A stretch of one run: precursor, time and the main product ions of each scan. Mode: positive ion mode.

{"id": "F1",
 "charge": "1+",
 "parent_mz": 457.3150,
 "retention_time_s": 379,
 "MZ": [123.1655, 290.3363, 306.7473, 329.2375, 377.3765, 379.7078, 398.8588, 438.4182, 439.3489, 440.3967],
 "i": [26, 44, 26, 23, 33, 23, 26, 25, 100, 82]}

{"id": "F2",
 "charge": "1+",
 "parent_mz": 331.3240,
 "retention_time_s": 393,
 "MZ": [268.2646, 269.2680, 270.2710, 331.3257],
 "i": [14, 39, 100, 13]}

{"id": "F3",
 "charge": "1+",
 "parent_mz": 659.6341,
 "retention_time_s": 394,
 "MZ": [308.3193, 327.8536, 329.3755, 330.3455, 440.8501, 460.4642, 577.3960, 614.1866, 641.5125, 642.6770],
 "i": [13, 19, 51, 100, 17, 14, 14, 24, 22, 88]}

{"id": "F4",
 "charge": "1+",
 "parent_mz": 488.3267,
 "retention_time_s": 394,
 "MZ": [359.2862, 406.3766, 407.7765, 408.4938, 422.9901, 428.3659, 453.3696, 470.4248, 471.3816, 479.7143],
 "i": [4, 3, 3, 11, 3, 7, 3, 13, 100, 3]}

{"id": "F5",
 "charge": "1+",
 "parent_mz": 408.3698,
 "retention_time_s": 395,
 "MZ": [105.0338, 105.0703, 106.0372, 106.0736, 252.1121, 303.1379, 304.1424, 329.1539, 330.1598, 374.1653],
 "i": [100, 57, 33, 27, 5, 14, 49, 4, 7, 4]}

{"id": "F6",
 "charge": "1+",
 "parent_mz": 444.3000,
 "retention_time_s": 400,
 "MZ": [211.1478, 218.9279, 329.2859, 364.4070, 365.8231, 416.3729, 425.5001, 426.6979, 427.3574, 435.2786],
 "i": [6, 7, 9, 100, 7, 8, 29, 24, 94, 6]}

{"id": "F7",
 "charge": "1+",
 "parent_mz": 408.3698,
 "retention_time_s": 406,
 "MZ": [105.0339, 105.0702, 106.0374, 106.0735, 133.0870, 195.1235, 224.8012, 244.1527, 303.1411, 304.1421],
 "i": [100, 72, 22, 25, 17, 6, 6, 6, 17, 43]}

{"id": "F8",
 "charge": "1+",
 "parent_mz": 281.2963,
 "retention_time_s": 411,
 "MZ": [97.9913, 137.1597, 155.2046, 165.1088, 199.2354, 207.1841, 237.2860, 245.2612, 246.3092, 264.2150],
 "i": [13, 10, 10, 11, 100, 12, 8, 31, 27, 30]}

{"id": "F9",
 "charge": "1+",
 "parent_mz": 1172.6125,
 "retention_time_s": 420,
 "MZ": [419.2595, 493.2812, 569.4004, 609.4307, 703.5217, 777.4349, 853.4741, 987.4409, 1021.1801, 1061.6053],
 "i": [18, 26, 7, 10, 33, 79, 9, 50, 9, 100]}

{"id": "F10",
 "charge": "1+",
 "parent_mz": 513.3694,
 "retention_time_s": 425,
 "MZ": [375.2461, 453.5334, 455.1492, 494.5028, 495.4530, 496.4259],
 "i": [100, 4, 74, 3, 20, 7]}

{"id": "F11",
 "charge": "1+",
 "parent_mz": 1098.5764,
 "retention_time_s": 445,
 "MZ": [419.2442, 569.3544, 609.4878, 703.3909, 813.3610, 853.4737, 945.9573, 946.9635, 987.5095, 1080.9534],
 "i": [12, 13, 3, 100, 5, 14, 3, 3, 82, 3]}

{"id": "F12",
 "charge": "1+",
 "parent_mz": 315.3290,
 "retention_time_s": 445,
 "MZ": [268.2645, 269.2679, 270.2710, 315.3288],
 "i": [13, 100, 67, 70]}

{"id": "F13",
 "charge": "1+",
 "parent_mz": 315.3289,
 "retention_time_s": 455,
 "MZ": [268.2666, 269.2679, 270.2709, 315.3288],
 "i": [2, 22, 44, 100]}

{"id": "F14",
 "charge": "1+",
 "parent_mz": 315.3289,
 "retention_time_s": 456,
 "MZ": [268.3349, 269.3034, 270.2959],
 "i": [11, 100, 29]}

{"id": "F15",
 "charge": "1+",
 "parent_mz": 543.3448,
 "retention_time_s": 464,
 "MZ": [133.1000, 215.1087, 283.2407, 284.2302, 405.4156, 436.7224, 485.4273, 524.5748, 525.3831, 534.9832],
 "i": [13, 63, 100, 26, 17, 20, 33, 21, 57, 23]}

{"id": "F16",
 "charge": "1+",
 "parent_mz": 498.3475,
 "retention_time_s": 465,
 "MZ": [104.0539, 105.0804, 184.0260, 185.0470, 186.0205, 478.3278, 479.3611, 480.3479],
 "i": [11, 4, 38, 14, 7, 4, 55, 100]}

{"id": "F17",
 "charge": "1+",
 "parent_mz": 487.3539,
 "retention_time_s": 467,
 "MZ": [272.2970, 315.3397, 346.3344, 346.3640],
 "i": [2, 2, 100, 2]}

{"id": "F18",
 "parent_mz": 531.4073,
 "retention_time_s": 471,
 "MZ": [104.1074, 105.1106, 167.9801, 184.0741, 185.0777, 186.0784, 347.3384, 512.3940, 513.3989, 531.4074],
 "i": [46, 12, 3, 100, 28, 7, 2, 15, 3, 16]}

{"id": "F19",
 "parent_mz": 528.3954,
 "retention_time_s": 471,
 "MZ": [104.1076, 184.0741, 230.1304, 243.0150, 284.0963, 347.7868, 381.2163, 394.2566, 443.2045, 511.3932],
 "i": [37, 100, 6, 5, 6, 5, 6, 6, 6, 9]}

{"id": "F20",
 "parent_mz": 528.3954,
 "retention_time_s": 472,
 "MZ": [184.0169, 510.5156, 511.4319],
 "i": [26, 10, 100]}

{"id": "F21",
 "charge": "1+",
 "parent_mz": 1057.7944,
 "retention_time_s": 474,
 "MZ": [511.4566, 528.6745, 529.6790, 543.4468, 631.7836, 632.5325],
 "i": [19, 9, 100, 7, 3, 25]}

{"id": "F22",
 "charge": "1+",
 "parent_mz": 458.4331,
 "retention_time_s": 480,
 "MZ": [102.1405, 315.1917, 357.4082, 441.3015],
 "i": [100, 3, 16, 98]}

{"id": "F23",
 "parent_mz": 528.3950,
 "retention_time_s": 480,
 "MZ": [104.1075, 184.0742, 258.1113, 345.3294, 510.3874, 528.3973],
 "i": [61, 100, 4, 3, 12, 55]}

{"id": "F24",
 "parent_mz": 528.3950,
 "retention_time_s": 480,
 "MZ": [184.0422, 509.5295, 510.4275, 511.4317],
 "i": [34, 6, 100, 13]}

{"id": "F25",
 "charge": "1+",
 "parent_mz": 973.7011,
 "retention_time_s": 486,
 "MZ": [346.3636, 426.4202, 469.3237, 486.0356, 487.3750, 912.6558],
 "i": [16, 3, 18, 4, 100, 6]}

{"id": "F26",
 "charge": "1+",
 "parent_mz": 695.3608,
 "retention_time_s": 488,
 "MZ": [184.1148, 403.8230, 506.4445, 527.1768, 533.4311, 605.4600, 613.4446, 676.5293, 677.5177, 678.6260],
 "i": [100, 69, 65, 57, 45, 47, 69, 67, 62, 53]}

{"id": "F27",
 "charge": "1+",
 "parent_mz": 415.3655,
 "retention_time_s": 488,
 "MZ": [119.0515, 291.2270, 341.2210, 357.3665, 358.2438, 377.3113, 387.4601, 397.3128, 398.2905, 406.2684],
 "i": [18, 3, 3, 100, 3, 3, 3, 20, 21, 4]}

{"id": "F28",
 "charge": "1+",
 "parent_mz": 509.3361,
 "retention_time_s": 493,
 "MZ": [448.2981, 465.2864, 466.3113, 491.2510],
 "i": [81, 3, 100, 18]}

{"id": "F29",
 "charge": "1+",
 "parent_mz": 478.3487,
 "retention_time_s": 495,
 "MZ": [118.0926, 200.1087, 374.2833, 396.3142, 397.1518, 420.4242, 421.4797, 459.4391, 460.3658, 461.4156],
 "i": [17, 37, 17, 100, 12, 20, 10, 12, 35, 13]}

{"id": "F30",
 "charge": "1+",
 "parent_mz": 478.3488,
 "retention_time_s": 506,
 "MZ": [200.1856, 283.3279, 374.4348, 390.3454, 396.3969, 420.3183, 446.3535, 460.5199, 461.4797, 462.4771],
 "i": [33, 20, 24, 18, 100, 31, 22, 49, 36, 16]}

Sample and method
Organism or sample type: Homo sapiens
MS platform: LTQ Orbitrap Velos
Preparation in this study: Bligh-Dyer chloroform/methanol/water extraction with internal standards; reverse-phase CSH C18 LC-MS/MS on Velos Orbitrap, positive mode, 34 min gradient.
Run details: treatment: viral protein NSP5 C145A mutant plasmid; strain: HEK293T; time: 48 h; material: cells
Title: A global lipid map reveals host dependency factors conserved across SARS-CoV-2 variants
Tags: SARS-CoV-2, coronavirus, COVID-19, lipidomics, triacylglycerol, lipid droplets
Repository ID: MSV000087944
